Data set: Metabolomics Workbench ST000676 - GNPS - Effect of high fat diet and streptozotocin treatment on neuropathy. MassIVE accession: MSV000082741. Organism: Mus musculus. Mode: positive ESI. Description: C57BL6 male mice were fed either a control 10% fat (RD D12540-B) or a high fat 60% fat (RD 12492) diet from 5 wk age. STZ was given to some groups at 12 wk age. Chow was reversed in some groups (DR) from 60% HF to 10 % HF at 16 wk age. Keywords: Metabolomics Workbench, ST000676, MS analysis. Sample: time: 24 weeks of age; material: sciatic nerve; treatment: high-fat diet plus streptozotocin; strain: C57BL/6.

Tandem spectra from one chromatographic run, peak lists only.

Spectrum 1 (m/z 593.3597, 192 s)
picco 251.0484: 4 | picco 307.1075: 7 | picco 363.1694: 27 | picco 373.3114: 1 | picco 419.2176: 3 | picco 419.2375: 14 | picco 463.3129: 2 | picco 463.3292: 1 | picco 463.3485: 2 | picco 475.2945: 17 | picco 575.3807: 2 | picco 576.3738: 1 | picco 576.4036: 1 | picco 593.3658: 100

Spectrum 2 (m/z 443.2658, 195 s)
picco 309.2084: 48 | picco 323.2245: 97 | picco 324.2303: 2 | picco 341.2351: 5 | picco 383.2453: 26 | picco 443.2614: 100

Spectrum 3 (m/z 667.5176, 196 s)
picco 309.2096: 14 | picco 323.2242: 11 | picco 341.2422: 1 | picco 383.2445: 3 | picco 607.4963: 12 | picco 625.5013: 1 | picco 665.3745: 1 | picco 667.5178: 100

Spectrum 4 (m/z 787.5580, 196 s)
picco 184.0740: 3 | picco 309.2096: 14 | picco 383.2424: 6 | picco 401.2498: 4 | picco 443.2643: 90 | picco 443.3117: 3 | picco 503.1987: 6 | picco 635.4896: 7 | picco 653.5017: 5 | picco 667.4999: 4 | picco 667.5261: 6 | picco 727.4601: 4 | picco 727.5406: 31 | picco 787.5596: 100

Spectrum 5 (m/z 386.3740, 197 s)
picco 59.0626: 45 | picco 67.0563: 3 | picco 175.1455: 3 | picco 193.1604: 4 | picco 227.1868: 3 | picco 325.3251: 13 | picco 327.0780: 9 | picco 327.2283: 6 | picco 333.3228: 4 | picco 351.2849: 6 | picco 351.3268: 4 | picco 369.3394: 5 | picco 369.4100: 6 | picco 386.3739: 100

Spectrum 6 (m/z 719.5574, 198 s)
picco 184.0727: 3 | picco 184.0786: 3 | picco 329.2436: 20 | picco 413.2659: 100 | picco 441.3000: 4 | picco 578.5293: 4 | picco 604.5414: 35 | picco 659.2748: 9 | picco 659.3038: 11 | picco 675.4847: 16 | picco 702.5324: 2

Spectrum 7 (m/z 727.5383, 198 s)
picco 309.2119: 8 | picco 323.2262: 9 | picco 383.2461: 4 | picco 443.2695: 16 | picco 607.4984: 16 | picco 667.5186: 100 | picco 727.5387: 20

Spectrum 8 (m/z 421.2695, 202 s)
picco 59.0618: 8 | picco 112.9997: 22 | picco 143.1151: 10 | picco 169.0256: 100 | picco 177.1135: 7 | picco 257.0009: 7 | picco 326.0388: 11 | picco 339.2024: 11 | picco 361.1480: 7 | picco 368.3310: 7 | picco 385.3376: 11 | picco 386.3458: 28 | picco 403.3518: 9 | picco 404.3462: 18

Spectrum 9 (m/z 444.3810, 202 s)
picco 59.0624: 32 | picco 185.1144: 2 | picco 301.1439: 2 | picco 310.2102: 2 | picco 311.2830: 1 | picco 323.2285: 4 | picco 324.2289: 9 | picco 363.2980: 2 | picco 384.2542: 2 | picco 399.2412: 2 | picco 427.3120: 1 | picco 427.3728: 3 | picco 427.3980: 1 | picco 444.3792: 100

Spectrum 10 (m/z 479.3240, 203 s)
picco 59.0626: 8 | picco 88.1122: 100 | picco 89.1161: 20 | picco 479.3286: 46

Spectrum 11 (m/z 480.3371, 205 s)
picco 59.0634: 2 | picco 60.0626: 2 | picco 88.1123: 25 | picco 89.1159: 9 | picco 167.9931: 7 | picco 267.1789: 4 | picco 308.3295: 21 | picco 326.3449: 9 | picco 339.2875: 13 | picco 406.3213: 2 | picco 462.3347: 10 | picco 463.3907: 4 | picco 463.4144: 2 | picco 480.3418: 100

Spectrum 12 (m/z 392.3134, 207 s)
picco 57.0721: 2 | picco 71.0866: 3 | picco 113.1331: 2 | picco 149.0228: 100 | picco 150.0262: 51 | picco 167.0334: 14 | picco 168.0369: 7 | picco 262.1519: 2 | picco 279.1577: 4 | picco 280.1618: 8

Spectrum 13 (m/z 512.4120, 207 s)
picco 57.0714: 1 | picco 88.1129: 1 | picco 89.0563: 5 | picco 133.0858: 7 | picco 177.1078: 1 | picco 327.2028: 31 | picco 370.3429: 4 | picco 371.3385: 10 | picco 477.3858: 6 | picco 477.4275: 1 | picco 494.3420: 1 | picco 495.3937: 11 | picco 495.4221: 1 | picco 512.4142: 100

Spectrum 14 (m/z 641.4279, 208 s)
picco 111.0962: 3 | picco 219.1742: 100 | picco 301.1337: 7 | picco 301.1474: 7 | picco 363.2477: 9 | picco 363.2763: 7 | picco 413.2564: 6 | picco 581.2522: 4 | picco 624.3915: 7 | picco 624.4049: 10 | picco 641.4223: 96

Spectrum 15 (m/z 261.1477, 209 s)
picco 59.0618: 12 | picco 98.9741: 100 | picco 99.9791: 19 | picco 140.0000: 36 | picco 141.0014: 39 | picco 158.9975: 15 | picco 159.0435: 40 | picco 159.0551: 26 | picco 159.9990: 26 | picco 160.0354: 43 | picco 201.0265: 9 | picco 201.0531: 15 | picco 219.0187: 8 | picco 244.0785: 12

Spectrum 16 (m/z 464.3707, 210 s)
picco 74.0972: 89 | picco 165.0893: 10 | picco 292.2847: 6 | picco 292.3019: 4 | picco 299.9573: 3 | picco 310.3193: 13 | picco 341.0203: 14 | picco 423.3199: 100 | picco 429.0993: 7 | picco 429.3748: 9 | picco 431.1008: 4 | picco 446.3667: 4 | picco 447.1155: 11 | picco 447.2230: 4

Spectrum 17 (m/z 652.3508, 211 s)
picco 88.1129: 16 | picco 261.1035: 1 | picco 261.1188: 2 | picco 413.2709: 1 | picco 565.2329: 3 | picco 596.2964: 1 | picco 635.2645: 1 | picco 635.3445: 3 | picco 652.3551: 100

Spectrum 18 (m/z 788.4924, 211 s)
picco 59.0625: 5 | picco 125.0018: 3 | picco 184.0754: 24 | picco 397.2954: 4 | picco 398.2957: 5 | picco 603.5344: 100 | picco 666.6489: 3 | picco 728.2054: 2 | picco 728.2919: 4

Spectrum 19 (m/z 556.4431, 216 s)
picco 89.0584: 1 | picco 133.0637: 2 | picco 133.0853: 3 | picco 177.0897: 16 | picco 177.1150: 2 | picco 371.2225: 16 | picco 373.1093: 1 | picco 405.2114: 1 | picco 413.2673: 2 | picco 496.2184: 2 | picco 539.2764: 3 | picco 539.4217: 2 | picco 539.4533: 1 | picco 556.4356: 100

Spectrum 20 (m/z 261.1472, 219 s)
picco 98.9759: 100 | picco 99.9819: 28 | picco 140.0010: 31 | picco 141.0037: 29 | picco 158.9937: 59 | picco 159.0340: 37 | picco 159.9965: 26 | picco 160.0081: 9 | picco 201.0293: 10 | picco 201.0543: 39 | picco 226.1316: 10 | picco 226.1740: 10 | picco 244.1658: 27 | picco 261.1442: 49

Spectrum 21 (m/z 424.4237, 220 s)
picco 70.0672: 7 | picco 133.0821: 2 | picco 239.1423: 4 | picco 239.1555: 1 | picco 323.2259: 12 | picco 336.3254: 6 | picco 338.3415: 12 | picco 367.3742: 3 | picco 381.3846: 23 | picco 389.1656: 2 | picco 407.3203: 2 | picco 407.3416: 2 | picco 407.3573: 1 | picco 424.4258: 100

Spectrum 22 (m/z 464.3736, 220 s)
picco 74.0972: 56 | picco 125.0001: 9 | picco 165.0908: 100 | picco 184.0715: 8 | picco 292.2940: 5 | picco 341.0226: 4 | picco 379.0087: 3 | picco 417.3194: 3 | picco 429.3759: 86 | picco 446.3092: 3 | picco 447.1124: 6 | picco 447.2856: 44 | picco 447.3034: 15 | picco 447.3831: 3

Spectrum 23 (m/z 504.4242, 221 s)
picco 59.0614: 3 | picco 133.0705: 4 | picco 149.0234: 6 | picco 164.0784: 4 | picco 205.1172: 3 | picco 313.2706: 13 | picco 327.2820: 4 | picco 391.2876: 8 | picco 391.3047: 9 | picco 428.3637: 100 | picco 446.3746: 57 | picco 469.3643: 15 | picco 502.8002: 4 | picco 504.4282: 77

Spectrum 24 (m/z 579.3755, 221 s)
picco 301.1409: 100 | picco 561.4117: 3 | picco 579.3829: 8

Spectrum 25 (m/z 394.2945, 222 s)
picco 116.1445: 4 | picco 149.0220: 29 | picco 150.0280: 35 | picco 151.0264: 29 | picco 152.0314: 18 | picco 169.0354: 5 | picco 195.1263: 7 | picco 280.1573: 6 | picco 341.2220: 3 | picco 352.2878: 5 | picco 359.3028: 4 | picco 377.3073: 3 | picco 377.3265: 7 | picco 394.2969: 100

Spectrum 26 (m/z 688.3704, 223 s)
picco 105.0704: 5 | picco 149.0240: 15 | picco 279.1559: 9 | picco 280.1613: 5 | picco 285.1666: 8 | picco 391.2815: 25 | picco 392.2894: 18 | picco 393.2932: 17 | picco 431.2280: 26 | picco 549.2552: 5 | picco 549.2734: 5 | picco 551.2867: 47 | picco 671.3365: 54 | picco 688.3670: 100

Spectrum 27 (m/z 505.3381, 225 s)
picco 59.0617: 13 | picco 59.0720: 3 | picco 115.0887: 2 | picco 133.0882: 2 | picco 149.0217: 1 | picco 429.3750: 2 | picco 445.0284: 2 | picco 447.3649: 3 | picco 447.3893: 1 | picco 470.3496: 4 | picco 486.9350: 1 | picco 488.3687: 2 | picco 496.8814: 7 | picco 505.3423: 100

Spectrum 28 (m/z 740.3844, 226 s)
picco 88.1133: 100 | picco 287.2333: 12 | picco 350.1618: 16 | picco 413.2617: 39 | picco 413.2810: 19 | picco 414.2722: 45 | picco 625.5092: 97 | picco 625.5541: 9 | picco 678.0996: 13 | picco 678.1915: 10 | picco 699.2258: 10 | picco 699.2578: 9 | picco 723.5013: 65 | picco 738.2089: 8

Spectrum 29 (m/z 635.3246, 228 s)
picco 163.1079: 1 | picco 219.1742: 2 | picco 223.0574: 1 | picco 241.1960: 2 | picco 245.1441: 1 | picco 271.2137: 2 | picco 361.0957: 2 | picco 417.1736: 1 | picco 467.1375: 2 | picco 467.1578: 2 | picco 523.1981: 13 | picco 579.2616: 20 | picco 618.4384: 3 | picco 635.3267: 100

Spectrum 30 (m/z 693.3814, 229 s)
picco 59.0630: 3 | picco 301.1405: 8 | picco 302.1449: 8 | picco 303.1368: 2 | picco 303.1534: 3 | picco 413.2673: 14 | picco 414.2686: 30 | picco 415.2716: 24 | picco 419.2615: 1 | picco 578.5236: 20 | picco 633.2162: 1 | picco 676.4850: 1 | picco 676.5162: 2 | picco 693.3884: 100

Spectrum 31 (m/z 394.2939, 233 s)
picco 59.0622: 21 | picco 116.1413: 4 | picco 149.0218: 28 | picco 150.0248: 40 | picco 151.0271: 45 | picco 152.0315: 15 | picco 168.0327: 7 | picco 169.0388: 8 | picco 170.0417: 3 | picco 195.1250: 5 | picco 281.1613: 6 | picco 282.1680: 6 | picco 377.3209: 11 | picco 394.2964: 100

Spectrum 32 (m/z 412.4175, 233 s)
picco 88.1124: 3 | picco 109.1014: 2 | picco 123.1155: 2 | picco 137.1274: 3 | picco 151.1479: 2 | picco 301.1454: 3 | picco 324.3217: 3 | picco 349.3443: 3 | picco 359.3243: 4 | picco 394.3354: 3 | picco 394.3682: 3 | picco 395.3105: 3 | picco 395.3885: 100 | picco 412.4184: 45

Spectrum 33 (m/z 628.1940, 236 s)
picco 207.0320: 5 | picco 223.0630: 22 | picco 241.0766: 4 | picco 267.0003: 15 | picco 281.0500: 16 | picco 297.0810: 8 | picco 341.0173: 15 | picco 355.0687: 84 | picco 371.0992: 100 | picco 429.0880: 14 | picco 445.1197: 28 | picco 593.1559: 8 | picco 611.1737: 4 | picco 628.1918: 88

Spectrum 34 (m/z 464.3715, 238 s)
picco 74.0975: 38 | picco 124.9994: 1 | picco 149.0219: 1 | picco 184.0685: 1 | picco 292.3037: 1 | picco 343.0181: 1 | picco 411.3516: 2 | picco 429.3742: 1 | picco 447.0924: 1 | picco 447.3669: 2 | picco 464.3769: 100

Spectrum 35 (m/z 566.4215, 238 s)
picco 104.1060: 2 | picco 124.9986: 1 | picco 147.1218: 1 | picco 161.1333: 1 | picco 184.0710: 9 | picco 233.2258: 1 | picco 363.2225: 1 | picco 369.3503: 21 | picco 394.4045: 14 | picco 548.3732: 7 | picco 548.4151: 6 | picco 549.4016: 3 | picco 564.5996: 1 | picco 566.4160: 100

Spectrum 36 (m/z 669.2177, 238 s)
picco 59.0631: 15 | picco 219.1736: 39 | picco 279.0924: 13 | picco 279.1516: 4 | picco 391.3159: 7 | picco 413.2481: 5 | picco 500.9117: 3 | picco 528.9250: 3 | picco 546.9385: 3 | picco 565.0004: 4 | picco 596.3626: 8 | picco 606.8936: 7 | picco 652.3643: 8 | picco 669.2215: 100

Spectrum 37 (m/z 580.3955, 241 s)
picco 119.0861: 3 | picco 184.0734: 5 | picco 301.1407: 87 | picco 302.1435: 100 | picco 429.3018: 2 | picco 563.3729: 10 | picco 563.4049: 2

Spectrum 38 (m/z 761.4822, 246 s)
picco 179.1060: 3 | picco 184.0720: 2 | picco 219.1739: 72 | picco 632.3356: 2 | picco 688.3957: 3 | picco 744.4581: 11 | picco 761.4865: 100

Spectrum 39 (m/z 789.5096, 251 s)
picco 59.0619: 4 | picco 184.0725: 40 | picco 185.0775: 5 | picco 219.1738: 4 | picco 397.2945: 4 | picco 398.2923: 3 | picco 398.3623: 3 | picco 399.3039: 5 | picco 413.2710: 4 | picco 603.5213: 6 | picco 603.5491: 4 | picco 604.5418: 100 | picco 669.3508: 3 | picco 727.3271: 3

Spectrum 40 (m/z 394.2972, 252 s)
picco 116.1403: 1 | picco 149.0221: 9 | picco 150.0263: 11 | picco 151.0281: 12 | picco 152.0315: 6 | picco 167.0375: 1 | picco 168.0356: 2 | picco 169.0377: 3 | picco 170.0371: 1 | picco 263.1502: 1 | picco 281.1620: 1 | picco 282.1645: 2 | picco 377.3220: 2 | picco 394.2982: 100

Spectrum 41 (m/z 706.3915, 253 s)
picco 88.1129: 8 | picco 184.0733: 15 | picco 316.2970: 2 | picco 413.2881: 2 | picco 427.2782: 2 | picco 591.5366: 1 | picco 646.3064: 2 | picco 646.3764: 1 | picco 647.3474: 1 | picco 647.3814: 1 | picco 647.4014: 3 | picco 671.3822: 1 | picco 689.4987: 1 | picco 706.4009: 100

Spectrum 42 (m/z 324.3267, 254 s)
picco 86.0958: 3 | picco 121.0285: 1 | picco 149.0219: 56 | picco 205.0847: 17 | picco 279.0919: 3 | picco 279.1584: 44 | picco 307.1747: 2 | picco 324.3264: 100

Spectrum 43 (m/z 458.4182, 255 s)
picco 88.1123: 93 | picco 315.1805: 28 | picco 398.3001: 14 | picco 398.3205: 21 | picco 409.3383: 11 | picco 416.3207: 7 | picco 417.2831: 7 | picco 423.3118: 13 | picco 423.3669: 15 | picco 423.3972: 8 | picco 441.3126: 42 | picco 441.3458: 8 | picco 441.4115: 12 | picco 458.4229: 100

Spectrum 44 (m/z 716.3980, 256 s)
picco 119.0831: 7 | picco 271.1341: 11 | picco 391.2821: 8 | picco 431.2150: 9 | picco 431.2367: 11 | picco 437.3239: 5 | picco 437.3556: 11 | picco 563.2731: 21 | picco 565.2966: 39 | picco 575.4932: 16 | picco 601.5144: 58 | picco 699.3750: 100 | picco 699.5096: 17 | picco 716.4002: 84

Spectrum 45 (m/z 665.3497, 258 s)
picco 88.1151: 1 | picco 119.0859: 10 | picco 133.0637: 9 | picco 235.1476: 3 | picco 237.1618: 17 | picco 279.1225: 7 | picco 307.1200: 2 | picco 411.1752: 7 | picco 429.1934: 5 | picco 441.1966: 4 | picco 531.2703: 2 | picco 545.2512: 4 | picco 550.4965: 3 | picco 665.3463: 100

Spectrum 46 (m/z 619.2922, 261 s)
picco 117.0082: 2 | picco 361.1504: 1 | picco 533.2150: 2 | picco 559.3361: 1 | picco 560.3146: 1 | picco 563.2087: 1 | picco 563.2360: 3 | picco 589.2838: 11 | picco 617.3358: 1 | picco 619.2953: 100

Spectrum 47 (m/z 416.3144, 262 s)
picco 88.1135: 11 | picco 135.0802: 41 | picco 159.0637: 13 | picco 159.1001: 24 | picco 187.0949: 26 | picco 191.1429: 23 | picco 193.1190: 15 | picco 247.2026: 12 | picco 249.1819: 13 | picco 287.1611: 37 | picco 343.2274: 61 | picco 381.3419: 11 | picco 399.3438: 57 | picco 416.3166: 100

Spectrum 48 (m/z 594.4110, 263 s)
picco 119.0849: 25 | picco 184.0701: 2 | picco 301.1456: 2 | picco 443.3123: 6 | picco 457.2861: 3 | picco 457.3019: 3 | picco 487.0517: 2 | picco 577.3898: 85 | picco 594.4156: 100

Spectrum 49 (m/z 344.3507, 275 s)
picco 98.9865: 7 | picco 153.0710: 3 | picco 174.9909: 5 | picco 215.0214: 4 | picco 251.0028: 4 | picco 302.1439: 2 | picco 303.1509: 4 | picco 327.0085: 12 | picco 327.0785: 48 | picco 327.1891: 3 | picco 327.2178: 2 | picco 327.3212: 3 | picco 328.0701: 3 | picco 344.3494: 100

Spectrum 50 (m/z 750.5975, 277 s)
picco 129.1007: 6 | picco 360.3264: 3 | picco 413.2644: 100 | picco 609.5245: 2 | picco 644.2964: 4

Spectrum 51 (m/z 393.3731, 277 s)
picco 71.0871: 6 | picco 109.1020: 18 | picco 113.1334: 6 | picco 121.0324: 5 | picco 149.0228: 100 | picco 150.0261: 97 | picco 151.0275: 58 | picco 167.0324: 11 | picco 168.0353: 15 | picco 169.0369: 12 | picco 263.1498: 6 | picco 280.1607: 10 | picco 281.1604: 11 | picco 393.3718: 49

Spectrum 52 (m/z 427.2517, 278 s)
picco 149.0249: 2 | picco 164.9824: 7 | picco 179.0003: 17 | picco 180.9826: 4 | picco 185.1154: 2 | picco 194.9939: 4 | picco 247.0584: 3 | picco 247.0694: 3 | picco 261.0813: 2 | picco 263.0628: 3 | picco 344.9836: 5 | picco 410.3758: 3 | picco 410.4077: 4 | picco 427.2500: 100

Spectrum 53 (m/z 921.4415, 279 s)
picco 301.1388: 17 | picco 643.2903: 100 | picco 921.4437: 72

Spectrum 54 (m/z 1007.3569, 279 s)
picco 479.0785: 1 | picco 643.2867: 1 | picco 895.2343: 19 | picco 951.2915: 17 | picco 951.3741: 1 | picco 1004.1293: 1 | picco 1007.3568: 100

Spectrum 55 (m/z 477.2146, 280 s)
picco 213.1613: 3 | picco 215.1413: 7 | picco 223.0515: 11 | picco 243.1717: 3 | picco 271.2060: 13 | picco 279.1132: 23 | picco 305.0348: 11 | picco 335.1764: 46 | picco 361.0954: 32 | picco 417.1589: 100 | picco 477.2144: 7

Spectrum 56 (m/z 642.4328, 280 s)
picco 119.0855: 8 | picco 239.2361: 4 | picco 385.2976: 13 | picco 487.3405: 8 | picco 505.3554: 22 | picco 512.1896: 7 | picco 513.1965: 9 | picco 568.2595: 4 | picco 569.2617: 8 | picco 624.3087: 3 | picco 624.3413: 2 | picco 625.3200: 100 | picco 625.4106: 43 | picco 642.4344: 40

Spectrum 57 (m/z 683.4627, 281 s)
picco 510.1884: 6 | picco 511.1916: 10 | picco 566.2489: 4 | picco 567.2503: 11 | picco 621.3162: 5 | picco 622.3130: 21 | picco 623.3176: 100 | picco 683.4638: 10

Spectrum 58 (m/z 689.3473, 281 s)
picco 69.0450: 10 | picco 621.3132: 5 | picco 628.2999: 3 | picco 628.3189: 4 | picco 628.3519: 2 | picco 629.2332: 2 | picco 629.3223: 39 | picco 629.3757: 2 | picco 647.3112: 5 | picco 647.3453: 5 | picco 648.2919: 2 | picco 648.3171: 2 | picco 689.3479: 100

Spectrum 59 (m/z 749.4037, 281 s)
picco 87.0568: 7 | picco 129.0523: 2 | picco 129.1015: 36 | picco 129.1369: 2 | picco 184.0719: 3 | picco 621.3050: 3 | picco 622.3142: 4 | picco 634.5897: 5 | picco 643.2889: 56 | picco 671.7260: 1 | picco 708.2138: 2 | picco 749.4002: 100

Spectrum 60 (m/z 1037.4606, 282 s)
picco 417.1621: 24 | picco 417.3387: 3 | picco 453.1336: 2 | picco 509.1837: 8 | picco 565.2471: 10 | picco 621.3122: 100 | picco 643.2753: 3 | picco 643.3112: 2 | picco 644.3077: 3 | picco 645.3062: 3 | picco 646.3049: 4 | picco 1037.4618: 96

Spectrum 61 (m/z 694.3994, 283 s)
picco 74.0976: 11 | picco 335.1773: 1 | picco 509.1866: 2 | picco 565.2527: 1 | picco 566.2532: 1 | picco 579.5280: 1 | picco 621.3067: 22 | picco 622.3120: 2 | picco 692.1926: 1 | picco 694.3988: 100

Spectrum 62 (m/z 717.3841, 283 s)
picco 96.0456: 1 | picco 97.0758: 22 | picco 184.0728: 16 | picco 602.5397: 6 | picco 621.3317: 1 | picco 622.3119: 1 | picco 643.3249: 2 | picco 644.2726: 4 | picco 644.3097: 2 | picco 659.2595: 7 | picco 699.5038: 2 | picco 700.3753: 1 | picco 700.4965: 1 | picco 717.3785: 100

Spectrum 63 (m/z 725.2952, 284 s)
picco 102.1285: 2 | picco 622.3089: 3 | picco 623.3170: 4 | picco 624.3176: 14 | picco 643.2897: 100 | picco 684.2375: 11 | picco 725.2897: 67

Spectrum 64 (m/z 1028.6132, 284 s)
picco 391.2831: 2 | picco 509.1862: 4 | picco 565.2477: 6 | picco 621.3097: 100 | picco 638.3354: 48 | picco 1028.6119: 19

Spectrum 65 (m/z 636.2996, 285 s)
picco 453.1245: 8 | picco 509.1705: 6 | picco 509.1878: 26 | picco 521.4458: 9 | picco 565.2174: 3 | picco 565.2428: 13 | picco 619.3123: 13 | picco 621.3113: 100 | picco 636.3067: 9

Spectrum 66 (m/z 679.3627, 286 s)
picco 59.0632: 25 | picco 509.1843: 2 | picco 565.2490: 2 | picco 621.3079: 10 | picco 677.1981: 3 | picco 679.3615: 100

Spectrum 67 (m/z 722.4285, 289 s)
picco 102.1285: 26 | picco 509.1857: 3 | picco 565.2477: 2 | picco 621.3105: 41 | picco 720.1234: 1 | picco 722.4279: 100

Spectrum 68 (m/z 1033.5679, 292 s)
picco 413.2638: 36 | picco 643.2914: 54 | picco 1033.5681: 100

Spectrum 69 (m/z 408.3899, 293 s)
picco 71.0858: 3 | picco 113.1322: 4 | picco 149.0226: 100 | picco 167.0336: 15 | picco 261.1482: 4 | picco 279.1589: 11 | picco 391.2830: 80 | picco 408.3947: 15

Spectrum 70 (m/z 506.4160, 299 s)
picco 88.1134: 63 | picco 116.1441: 2 | picco 301.1367: 2 | picco 377.2168: 4 | picco 433.2359: 3 | picco 489.1950: 1 | picco 489.2090: 2 | picco 489.3084: 4 | picco 489.3310: 5 | picco 489.3527: 5 | picco 506.4218: 100

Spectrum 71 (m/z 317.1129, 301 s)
picco 59.0650: 2 | picco 60.0802: 1 | picco 88.1127: 1 | picco 98.9746: 1 | picco 102.1262: 2 | picco 128.9584: 3 | picco 256.9627: 12 | picco 256.9958: 1 | picco 272.9523: 1 | picco 282.2621: 1 | picco 299.2196: 6 | picco 300.1664: 2 | picco 300.2251: 1 | picco 317.1148: 100

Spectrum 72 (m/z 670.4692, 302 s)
picco 105.0707: 2 | picco 119.0859: 8 | picco 239.2347: 2 | picco 385.2945: 13 | picco 414.2772: 2 | picco 501.3589: 5 | picco 519.3649: 17 | picco 519.3906: 2 | picco 519.4304: 2 | picco 625.4009: 7 | picco 625.4213: 9 | picco 653.4451: 25 | picco 653.4817: 14 | picco 670.4690: 100

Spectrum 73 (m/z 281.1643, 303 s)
picco 121.0240: 2 | picco 122.0338: 3 | picco 123.0334: 3 | picco 149.0223: 66 | picco 150.0259: 82 | picco 151.0277: 100 | picco 205.0847: 5 | picco 206.0878: 9 | picco 207.0900: 19 | picco 281.1653: 23

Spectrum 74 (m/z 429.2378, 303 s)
picco 59.0624: 2 | picco 88.1108: 1 | picco 147.1159: 1 | picco 165.0832: 3 | picco 165.0936: 4 | picco 279.2253: 2 | picco 309.1752: 1 | picco 383.3268: 10 | picco 383.3576: 1 | picco 384.3619: 3 | picco 411.3892: 1 | picco 412.3839: 3 | picco 429.2381: 100

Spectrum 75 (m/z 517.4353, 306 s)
picco 59.0638: 12 | picco 123.1141: 2 | picco 239.0998: 3 | picco 239.1347: 1 | picco 280.1678: 2 | picco 301.1330: 4 | picco 457.2958: 4 | picco 459.4277: 8 | picco 482.4250: 1 | picco 500.4259: 2 | picco 517.4415: 100

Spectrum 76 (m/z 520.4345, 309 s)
picco 88.1132: 53 | picco 102.1277: 2 | picco 113.0648: 1 | picco 129.1014: 3 | picco 221.1418: 1 | picco 479.0613: 3 | picco 479.0814: 2 | picco 503.3045: 10 | picco 503.3369: 10 | picco 503.3810: 3 | picco 520.4366: 100

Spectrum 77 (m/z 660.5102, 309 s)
picco 184.0737: 100 | picco 270.3176: 2 | picco 509.3614: 3 | picco 519.4435: 10 | picco 643.4382: 20 | picco 643.5192: 3 | picco 660.5106: 86

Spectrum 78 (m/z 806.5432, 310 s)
picco 184.0727: 11 | picco 262.2594: 10 | picco 413.2632: 6 | picco 528.5103: 11 | picco 546.5156: 21 | picco 546.5464: 5 | picco 621.4841: 9 | picco 621.5440: 5 | picco 708.5834: 100 | picco 719.4501: 6 | picco 726.5144: 13 | picco 726.5497: 5 | picco 726.5932: 33 | picco 788.5408: 8

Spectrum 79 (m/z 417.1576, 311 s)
picco 57.0704: 3 | picco 139.1249: 2 | picco 147.1186: 7 | picco 215.1480: 3 | picco 223.0473: 15 | picco 229.0024: 9 | picco 255.2011: 2 | picco 271.1991: 3 | picco 348.2445: 2 | picco 361.1171: 6 | picco 399.3212: 2 | picco 400.1931: 2 | picco 400.3428: 9 | picco 417.1607: 100

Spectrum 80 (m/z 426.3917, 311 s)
picco 81.0702: 4 | picco 83.0906: 4 | picco 95.0859: 5 | picco 137.1319: 4 | picco 153.1263: 4 | picco 155.1400: 7 | picco 171.1374: 7 | picco 221.2278: 3 | picco 239.2346: 81 | picco 257.2486: 10 | picco 391.3234: 6 | picco 408.0938: 3 | picco 409.3710: 100 | picco 426.3977: 66

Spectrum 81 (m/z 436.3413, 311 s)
picco 57.0719: 2 | picco 71.0864: 3 | picco 113.1330: 3 | picco 149.0226: 49 | picco 167.0325: 11 | picco 261.1436: 3 | picco 261.1573: 1 | picco 279.1587: 10 | picco 377.1261: 4 | picco 391.2832: 63 | picco 419.1723: 2 | picco 419.3220: 6 | picco 436.3439: 100

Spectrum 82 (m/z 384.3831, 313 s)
picco 62.0607: 4 | picco 296.2893: 1 | picco 301.1426: 1 | picco 302.1454: 5 | picco 310.3088: 2 | picco 366.3236: 1 | picco 366.3707: 3 | picco 367.2780: 1 | picco 367.3591: 11 | picco 384.3865: 100

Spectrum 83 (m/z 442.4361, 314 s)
picco 59.0625: 46 | picco 88.1129: 2 | picco 100.1106: 2 | picco 102.1288: 2 | picco 123.1137: 1 | picco 301.1324: 1 | picco 365.3450: 3 | picco 393.3691: 3 | picco 424.3943: 4 | picco 425.3156: 11 | picco 425.3375: 8 | picco 425.3972: 1 | picco 442.4352: 100

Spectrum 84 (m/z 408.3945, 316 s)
picco 57.0716: 2 | picco 59.0627: 2 | picco 71.0867: 3 | picco 113.1331: 4 | picco 149.0230: 100 | picco 167.0331: 18 | picco 261.1494: 4 | picco 279.1590: 13 | picco 391.2838: 70 | picco 391.3698: 4 | picco 408.3941: 36

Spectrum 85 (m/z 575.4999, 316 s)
picco 149.0221: 15 | picco 150.0275: 4 | picco 205.0829: 11 | picco 206.0846: 3 | picco 206.1023: 2 | picco 239.2323: 1 | picco 279.1571: 18 | picco 280.1609: 16 | picco 296.1780: 1 | picco 297.1808: 3 | picco 497.1605: 1 | picco 557.4797: 1 | picco 573.6732: 1 | picco 575.4997: 100

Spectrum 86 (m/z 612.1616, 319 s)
picco 184.0688: 5 | picco 207.0297: 5 | picco 223.0626: 23 | picco 266.9844: 5 | picco 281.0497: 79 | picco 297.0811: 44 | picco 299.0547: 10 | picco 301.1466: 7 | picco 355.0714: 71 | picco 371.1064: 7 | picco 373.0859: 8 | picco 595.1384: 28 | picco 595.3767: 3 | picco 612.1624: 100

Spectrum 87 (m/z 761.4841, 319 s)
picco 184.0721: 32 | picco 185.0743: 6 | picco 219.1733: 18 | picco 575.5018: 12 | picco 576.5054: 100 | picco 620.4761: 8 | picco 632.3246: 3 | picco 632.3558: 3 | picco 688.3778: 3 | picco 688.4114: 5 | picco 744.4373: 3 | picco 744.4662: 3 | picco 759.1329: 3 | picco 761.4887: 44

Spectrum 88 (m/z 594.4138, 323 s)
picco 119.0849: 30 | picco 177.0885: 41 | picco 231.2192: 13 | picco 249.2139: 11 | picco 309.2410: 51 | picco 355.3039: 16 | picco 383.2903: 20 | picco 397.3149: 11 | picco 425.4162: 13 | picco 427.3059: 11 | picco 443.3124: 100 | picco 457.3027: 12 | picco 577.3784: 22 | picco 577.3997: 65

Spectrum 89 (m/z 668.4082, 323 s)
picco 159.0802: 7 | picco 215.1436: 5 | picco 253.1205: 3 | picco 309.1816: 4 | picco 539.2469: 5 | picco 539.2668: 7 | picco 595.3187: 56 | picco 609.4972: 3 | picco 610.4725: 11 | picco 622.3536: 4 | picco 623.3499: 21 | picco 633.4950: 4 | picco 651.3774: 100 | picco 668.4020: 45

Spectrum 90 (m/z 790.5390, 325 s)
picco 137.0710: 2 | picco 184.0703: 3 | picco 339.2898: 2 | picco 601.5107: 5 | picco 604.5388: 2 | picco 605.5457: 59 | picco 647.5047: 16 | picco 649.5257: 1 | picco 724.5560: 1 | picco 732.5417: 2 | picco 732.5776: 2 | picco 773.4988: 1 | picco 773.5208: 4 | picco 790.5508: 100

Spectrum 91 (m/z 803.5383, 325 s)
picco 184.0719: 10 | picco 219.1732: 3 | picco 220.1751: 3 | picco 413.2643: 76 | picco 786.5175: 4 | picco 803.5345: 100
